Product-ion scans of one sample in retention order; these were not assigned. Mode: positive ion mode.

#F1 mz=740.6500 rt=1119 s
m/z | norm. int.
--- | ---
184.0066 | 100
185.0179 | 26
186.0049 | 9
599.4585 | 6
710.9130 | 2
722.6612 | 16

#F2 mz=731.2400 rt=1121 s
m/z | norm. int.
--- | ---
184.0732 | 100
185.0770 | 17
213.9636 | 2
237.0788 | 24
238.0798 | 11
554.1000 | 2
576.7402 | 2
661.0754 | 2

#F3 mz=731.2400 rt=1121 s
m/z | norm. int.
--- | ---
184.0734 | 81
185.0399 | 14
237.0500 | 10
238.0691 | 5
682.1304 | 100
712.5530 | 11
713.6217 | 3

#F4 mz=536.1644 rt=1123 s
m/z | norm. int.
--- | ---
147.0657 | 10
149.0449 | 59
167.0556 | 11
221.0846 | 15
223.0639 | 14
225.0430 | 4
239.0952 | 6
281.0511 | 100
299.0617 | 96
326.9657 | 11
341.0182 | 16
344.9764 | 23
355.0705 | 3
359.0285 | 16
415.0367 | 60
503.1078 | 4

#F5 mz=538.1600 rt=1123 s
m/z | norm. int.
--- | ---
147.0655 | 14
149.0448 | 100
150.0437 | 11
151.0415 | 29
167.0554 | 18
221.0843 | 19
222.0851 | 7
223.0661 | 15
225.0570 | 9
239.0953 | 7
281.0510 | 86
282.0514 | 40
283.0482 | 95
299.0614 | 81
300.0625 | 39
301.0588 | 96
326.9653 | 5
328.9632 | 16
341.0177 | 7
343.0156 | 21
344.9758 | 13
345.9768 | 10
346.9740 | 37
359.0275 | 8
361.0264 | 20
415.0361 | 12
416.0368 | 16
417.0348 | 88

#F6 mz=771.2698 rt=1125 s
m/z | norm. int.
--- | ---
184.0093 | 100
185.0934 | 18
186.0379 | 4
385.3128 | 3
388.2148 | 11
647.5142 | 4
648.5721 | 2
711.4500 | 3
712.5203 | 5
713.4525 | 3

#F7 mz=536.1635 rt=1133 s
m/z | norm. int.
--- | ---
147.0656 | 10
149.0449 | 58
167.0554 | 10
221.0844 | 14
223.0638 | 14
225.0430 | 4
239.0950 | 5
281.0509 | 93
299.0616 | 100
326.9655 | 11
341.0178 | 16
344.9763 | 23
355.0695 | 3
359.0285 | 15
415.0365 | 56
503.1082 | 3

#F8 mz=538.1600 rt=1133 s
m/z | norm. int.
--- | ---
147.0659 | 15
149.0449 | 100
150.0429 | 9
151.0413 | 24
167.0552 | 17
221.0845 | 17
223.0657 | 17
225.0574 | 5
239.0948 | 8
281.0511 | 87
282.0515 | 31
283.0482 | 95
299.0616 | 81
300.0625 | 35
301.0587 | 96
326.9642 | 5
328.9627 | 16
341.0179 | 6
342.0158 | 5
343.0146 | 18
344.9746 | 11
346.9734 | 31
357.0697 | 5
359.0250 | 5
361.0262 | 19
415.0353 | 16
416.0340 | 10
417.0349 | 98

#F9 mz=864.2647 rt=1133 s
m/z | norm. int.
--- | ---
119.8682 | 3
149.0447 | 11
184.0688 | 3
223.0631 | 9
225.0432 | 16
237.0793 | 66
266.9987 | 11
281.0509 | 22
285.0095 | 30
297.1385 | 3
299.0616 | 26
333.7353 | 3
341.0175 | 35
355.0696 | 100
359.0286 | 33
429.0894 | 7
526.3304 | 4
691.2159 | 4
715.7769 | 3
749.4811 | 3
750.9043 | 3

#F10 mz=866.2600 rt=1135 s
m/z | norm. int.
--- | ---
269.0620 | 4
281.0609 | 6
282.1426 | 4
341.0125 | 7
341.9777 | 4
355.0950 | 52
356.0727 | 32
357.0737 | 30
371.0757 | 6
372.1100 | 8
373.1335 | 7
429.2331 | 10
430.1516 | 8
431.1655 | 11
445.1571 | 5
446.1976 | 7
447.2248 | 11
503.1549 | 7
504.1546 | 7
505.1592 | 20
577.1082 | 5
578.1833 | 6
579.1507 | 9
801.0726 | 6
814.8000 | 4
816.2246 | 18
817.2667 | 100
831.1917 | 31

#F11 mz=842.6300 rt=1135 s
m/z | norm. int.
--- | ---
782.5873 | 3
783.5796 | 29
784.5443 | 100
804.5888 | 16
805.6511 | 5
810.7633 | 2

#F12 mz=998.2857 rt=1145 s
m/z | norm. int.
--- | ---
269.0139 | 2
281.1379 | 18
282.0853 | 6
285.0432 | 4
298.9839 | 3
341.0631 | 9
341.9651 | 2
355.1173 | 36
356.1526 | 10
371.1029 | 17
372.1858 | 5
373.1022 | 3
429.1789 | 31
430.1733 | 27
445.2089 | 13
446.2021 | 12
502.5419 | 7
503.2181 | 35
504.1282 | 33
515.9397 | 2
519.2714 | 2
651.0955 | 3
724.8564 | 3
726.1833 | 5
962.1961 | 6
963.1987 | 16
964.2581 | 100

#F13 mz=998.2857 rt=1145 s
m/z | norm. int.
--- | ---
223.1617 | 3
266.9998 | 9
269.0655 | 6
281.0645 | 23
285.0766 | 2
297.1194 | 3
299.1025 | 11
325.0725 | 9
341.0627 | 16
355.0777 | 46
359.0120 | 4
371.1098 | 41
415.0992 | 3
428.4285 | 7
429.1691 | 97
445.0870 | 45
503.1155 | 95
519.2601 | 9
725.3158 | 2
741.2192 | 5
947.2230 | 3
961.4802 | 7
962.3442 | 22
963.2254 | 100

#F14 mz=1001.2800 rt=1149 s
m/z | norm. int.
--- | ---
267.0643 | 6
281.0876 | 11
281.9525 | 6
283.1375 | 5
284.0565 | 5
299.1273 | 8
342.0922 | 5
355.0092 | 20
356.1160 | 18
357.1000 | 16
358.1060 | 9
371.2196 | 13
372.1362 | 8
373.1255 | 20
374.0879 | 8
429.0517 | 20
430.1864 | 26
431.2301 | 26
432.1177 | 9
446.1752 | 6
447.1415 | 9
448.2161 | 8
503.1069 | 12
504.1705 | 19
505.2526 | 45
506.1062 | 17
965.3682 | 39
966.3748 | 100

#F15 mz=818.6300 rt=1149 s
m/z | norm. int.
--- | ---
184.0563 | 43
741.0771 | 3
758.9119 | 2
759.6167 | 12
760.6622 | 100
780.7114 | 8

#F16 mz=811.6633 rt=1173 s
m/z | norm. int.
--- | ---
184.0689 | 53
185.0707 | 15
186.0267 | 7
671.7470 | 5
753.7084 | 15
754.6905 | 100

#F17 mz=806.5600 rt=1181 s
m/z | norm. int.
--- | ---
146.9819 | 47
184.0734 | 5
491.2530 | 3
601.5195 | 26
623.5012 | 100
747.4944 | 46
806.5684 | 23

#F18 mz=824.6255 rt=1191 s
m/z | norm. int.
--- | ---
184.0596 | 13
198.0609 | 4
544.3717 | 12
630.7324 | 2
764.6259 | 4
765.5415 | 29
766.5987 | 100
792.6469 | 8
824.6312 | 6

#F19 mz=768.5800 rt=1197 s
m/z | norm. int.
--- | ---
184.0295 | 100
185.0191 | 21
186.0419 | 6
526.4019 | 4
527.3633 | 5
528.3462 | 4
585.4777 | 2
626.5684 | 2
627.5481 | 22
709.5049 | 7

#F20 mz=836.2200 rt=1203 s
m/z | norm. int.
--- | ---
184.0242 | 100
185.0559 | 11
186.1983 | 2
524.3540 | 3
651.7836 | 3
652.6074 | 5
653.7009 | 2
695.1166 | 2
699.2474 | 3
705.2620 | 2
713.2239 | 3
728.4741 | 3
729.2184 | 6
744.9926 | 3
775.7903 | 3
776.5976 | 13
777.6234 | 5
787.0557 | 5
803.1452 | 4
818.4860 | 15
819.2534 | 32

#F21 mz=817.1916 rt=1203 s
m/z | norm. int.
--- | ---
121.9558 | 4
146.9811 | 18
163.9721 | 4
184.0733 | 100
310.3727 | 4
313.9039 | 5
403.4738 | 5
473.4758 | 5
534.9687 | 8
558.6406 | 4
586.4373 | 4
604.3542 | 4
630.7405 | 6
633.4982 | 8
757.5072 | 18

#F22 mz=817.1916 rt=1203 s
m/z | norm. int.
--- | ---
184.1799 | 9
221.0956 | 4
355.0645 | 3
415.0506 | 3
489.1787 | 2
535.1167 | 5
548.9781 | 3
563.0415 | 3
595.0505 | 3
609.0644 | 4
623.0211 | 25
633.7173 | 4
634.6835 | 3
676.1301 | 2
688.8530 | 3
697.0714 | 28
711.1053 | 100
726.2214 | 6
727.2224 | 46
728.9708 | 3
756.6172 | 11
757.5637 | 74
758.6298 | 26
785.2130 | 27
799.2039 | 23
800.7693 | 3
801.3987 | 5

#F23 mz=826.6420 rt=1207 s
m/z | norm. int.
--- | ---
184.1816 | 13
185.1780 | 5
199.0690 | 3
520.3366 | 5
546.3453 | 6
551.8450 | 3
569.8503 | 4
583.6948 | 3
643.5526 | 2
664.4429 | 3
696.3745 | 4
719.2075 | 4
758.2881 | 2
767.4743 | 40
768.6115 | 100
770.2689 | 4
808.5024 | 5
816.0587 | 9
826.6505 | 18

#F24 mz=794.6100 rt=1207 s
m/z | norm. int.
--- | ---
184.0539 | 100
185.0612 | 2
611.5241 | 17
734.7585 | 7
735.5386 | 77

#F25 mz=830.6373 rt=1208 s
m/z | norm. int.
--- | ---
123.0746 | 4
146.9816 | 17
170.0760 | 4
184.0487 | 4
184.0732 | 100
185.0771 | 10
230.1479 | 4
234.8368 | 4
445.2712 | 7
490.1267 | 5
549.4390 | 5
576.5433 | 4
588.9119 | 4
632.2343 | 5
646.5498 | 9
647.5634 | 68
678.4869 | 4
771.5554 | 20
773.1899 | 5

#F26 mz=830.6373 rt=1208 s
m/z | norm. int.
--- | ---
184.1844 | 5
504.4628 | 5
526.1309 | 2
647.5840 | 11
771.5533 | 100
772.6154 | 44
773.2730 | 3
791.7196 | 3
794.7311 | 4

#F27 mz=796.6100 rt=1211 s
m/z | norm. int.
--- | ---
184.0153 | 100
184.9798 | 19
185.9992 | 4
736.4831 | 10
737.4637 | 4

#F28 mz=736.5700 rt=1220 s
m/z | norm. int.
--- | ---
124.9998 | 4
184.0732 | 100
185.0769 | 25
186.0776 | 10

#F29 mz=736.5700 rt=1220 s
m/z | norm. int.
--- | ---
184.0096 | 100
184.9966 | 29
185.9942 | 11

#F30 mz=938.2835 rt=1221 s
m/z | norm. int.
--- | ---
130.9640 | 3
149.0447 | 18
167.0558 | 4
207.0320 | 3
221.0850 | 7
223.0635 | 11
225.0434 | 15
226.2162 | 3
237.0793 | 70
266.9981 | 12
281.0507 | 30
285.0094 | 48
299.0615 | 30
335.8619 | 3
341.0182 | 42
344.9790 | 3
351.8961 | 3
355.0699 | 100
359.0283 | 52
371.1007 | 5
415.0417 | 5
429.0888 | 12
525.2314 | 3
640.9642 | 3
673.5232 | 3
885.2858 | 3
906.9552 | 3
917.5715 | 3

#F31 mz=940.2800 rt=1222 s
m/z | norm. int.
--- | ---
269.0375 | 5
281.0727 | 6
285.0235 | 5
340.9514 | 15
342.0217 | 5
342.9838 | 7
355.0286 | 39
356.0134 | 17
357.0202 | 22
359.0369 | 5
371.0483 | 13
372.1276 | 7
372.9893 | 9
429.0213 | 84
430.0532 | 42
431.1379 | 66
445.0529 | 16
446.1833 | 7
447.0305 | 13
503.1191 | 6
505.1561 | 7
521.1557 | 7
653.1884 | 10
857.6250 | 6
889.5569 | 11
890.5684 | 25
891.1872 | 100
905.1650 | 45

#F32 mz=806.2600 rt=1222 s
m/z | norm. int.
--- | ---
146.9814 | 2
163.0602 | 2
184.0733 | 15
223.0644 | 3
237.0794 | 100
238.0799 | 26
239.0759 | 24
311.0981 | 5
312.0990 | 2
313.0962 | 3
623.5010 | 5

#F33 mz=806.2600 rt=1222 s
m/z | norm. int.
--- | ---
184.0824 | 2
237.0371 | 12
238.0464 | 3
239.1267 | 3
747.4562 | 12
757.1402 | 100

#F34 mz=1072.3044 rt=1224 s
m/z | norm. int.
--- | ---
267.0078 | 6
268.0289 | 4
268.9319 | 4
281.0044 | 11
298.9913 | 9
299.8807 | 7
325.0095 | 5
341.0044 | 10
342.0918 | 7
355.0689 | 64
356.1141 | 43
371.1034 | 17
372.0061 | 20
372.8964 | 4
415.2144 | 5
416.0628 | 4
429.0459 | 41
430.1054 | 29
445.2026 | 20
446.2059 | 14
503.0576 | 29
504.1093 | 34
576.7823 | 8
578.1299 | 14
1020.9041 | 6
1022.0485 | 9
1037.7524 | 73
1038.3904 | 100

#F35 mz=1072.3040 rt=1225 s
m/z | norm. int.
--- | ---
265.0044 | 3
267.0583 | 7
269.0355 | 4
281.0867 | 28
285.0739 | 5
299.0621 | 8
325.0019 | 3
326.9438 | 2
341.1252 | 18
355.0716 | 92
359.0748 | 3
371.0729 | 18
415.1031 | 4
429.1192 | 52
445.1280 | 27
503.0764 | 47
518.6172 | 3
519.2374 | 5
575.8923 | 2
577.1351 | 12
799.3065 | 3
815.4293 | 3
1021.3868 | 3
1035.4313 | 7
1036.4802 | 40
1037.3685 | 100

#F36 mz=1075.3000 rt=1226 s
m/z | norm. int.
--- | ---
267.8080 | 5
281.0177 | 10
282.0253 | 4
282.9872 | 5
285.0712 | 5
355.1286 | 42
356.0672 | 14
357.0335 | 27
357.9902 | 7
371.2209 | 9
372.0513 | 7
373.0978 | 6
429.0876 | 8
430.0419 | 12
431.0804 | 20
432.0562 | 6
446.1714 | 6
446.9982 | 6
498.5319 | 5
502.9066 | 9
504.0438 | 23
505.2621 | 14
506.0530 | 9
578.4326 | 5
726.6227 | 5
799.2844 | 5
1038.9418 | 19
1040.1975 | 100

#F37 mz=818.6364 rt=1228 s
m/z | norm. int.
--- | ---
184.1013 | 12
759.5656 | 12
760.5594 | 100

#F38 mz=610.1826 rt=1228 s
m/z | norm. int.
--- | ---
147.0656 | 2
149.0449 | 15
167.0555 | 3
221.0845 | 29
225.0429 | 2
239.0951 | 11
266.9991 | 7
281.0511 | 17
285.0097 | 24
299.0616 | 16
344.9767 | 4
355.0699 | 100
400.9846 | 14
415.0365 | 11
418.9954 | 6
489.0547 | 2

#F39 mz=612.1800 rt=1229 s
m/z | norm. int.
--- | ---
149.0448 | 36
151.0414 | 6
167.0555 | 6
221.0844 | 44
222.0846 | 14
223.0805 | 16
239.0947 | 19
241.0918 | 7
266.9991 | 12
268.9956 | 9
281.0508 | 20
282.0513 | 11
283.0480 | 16
285.0096 | 39
286.0097 | 20
287.0067 | 31
299.0615 | 19
300.0621 | 10
301.0582 | 15
346.9744 | 6
355.0696 | 68
356.0705 | 50
357.0676 | 100
400.9839 | 8
401.9852 | 9
402.9821 | 23
417.0349 | 11
420.9930 | 12

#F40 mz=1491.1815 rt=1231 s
m/z | norm. int.
--- | ---
731.5692 | 51
745.6178 | 4
760.5667 | 75
774.6044 | 8
863.6838 | 3
943.6119 | 100

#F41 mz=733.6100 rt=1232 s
m/z | norm. int.
--- | ---
184.0732 | 100
185.0769 | 26
186.0777 | 10

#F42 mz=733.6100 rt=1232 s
m/z | norm. int.
--- | ---
184.1126 | 100
185.1040 | 33
186.0920 | 11
715.7628 | 17

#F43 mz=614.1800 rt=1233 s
m/z | norm. int.
--- | ---
149.0447 | 21
151.0410 | 9
221.0843 | 23
222.0856 | 11
223.0812 | 23
239.0947 | 6
241.0904 | 8
281.0522 | 6
282.0508 | 8
283.0476 | 15
284.0482 | 6
285.0101 | 13
286.0095 | 11
287.0071 | 22
288.0066 | 7
299.0622 | 7
300.0626 | 6
301.0594 | 14
355.0703 | 21
356.0703 | 26
357.0677 | 100
358.0684 | 39
359.0656 | 58
402.9806 | 9
403.9821 | 7
404.9810 | 11
417.0326 | 6
419.0316 | 10

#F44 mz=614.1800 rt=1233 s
m/z | norm. int.
--- | ---
221.0440 | 2
223.1035 | 3
225.1103 | 2
283.0726 | 4
285.0541 | 2
355.0433 | 17
356.0925 | 30
357.0634 | 100
358.0452 | 49
359.0568 | 76
373.0935 | 4
374.2216 | 2
375.1750 | 4
419.0788 | 2
581.2054 | 12
597.1300 | 8

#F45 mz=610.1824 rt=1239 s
m/z | norm. int.
--- | ---
147.0655 | 3
149.0448 | 23
167.0552 | 4
221.0844 | 39
225.0428 | 4
239.0950 | 15
266.9991 | 13
281.0511 | 23
285.0095 | 41
299.0614 | 22
326.9655 | 3
344.9761 | 7
355.0698 | 100
400.9847 | 19
415.0359 | 10
418.9953 | 8

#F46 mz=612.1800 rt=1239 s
m/z | norm. int.
--- | ---
147.0655 | 3
149.0448 | 21
151.0418 | 6
221.0842 | 32
222.0846 | 9
223.0805 | 12
239.0948 | 12
241.0909 | 5
266.9980 | 9
268.9957 | 4
281.0508 | 14
282.0522 | 6
283.0469 | 10
285.0093 | 20
286.0096 | 7
287.0067 | 18
299.0625 | 14
300.0606 | 5
301.0582 | 11
346.9731 | 4
355.0698 | 66
356.0706 | 36
357.0674 | 100
401.9881 | 3
402.9816 | 14
415.0373 | 5
417.0342 | 13
420.9929 | 5

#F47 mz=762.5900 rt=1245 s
m/z | norm. int.
--- | ---
184.0747 | 100
185.0633 | 28
186.0951 | 13
378.2272 | 6

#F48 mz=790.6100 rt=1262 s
m/z | norm. int.
--- | ---
124.9997 | 4
184.0732 | 100
185.0769 | 42
186.0777 | 42
187.0812 | 10

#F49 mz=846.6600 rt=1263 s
m/z | norm. int.
--- | ---
184.0788 | 36
787.5922 | 15
788.5486 | 100
789.3685 | 2
808.5818 | 27
809.7043 | 9

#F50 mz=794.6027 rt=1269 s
m/z | norm. int.
--- | ---
184.0539 | 100
480.3448 | 3
554.3846 | 13
653.5702 | 21

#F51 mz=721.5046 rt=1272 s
m/z | norm. int.
--- | ---
184.0359 | 100
185.0846 | 3
280.3436 | 36
281.2558 | 8
319.0345 | 11
480.4147 | 4
526.3252 | 4
537.5273 | 7
547.7523 | 6
596.5526 | 24
597.5673 | 47
660.5151 | 6
663.5372 | 8
703.8145 | 4

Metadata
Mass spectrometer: LTQ Velos ETD
Run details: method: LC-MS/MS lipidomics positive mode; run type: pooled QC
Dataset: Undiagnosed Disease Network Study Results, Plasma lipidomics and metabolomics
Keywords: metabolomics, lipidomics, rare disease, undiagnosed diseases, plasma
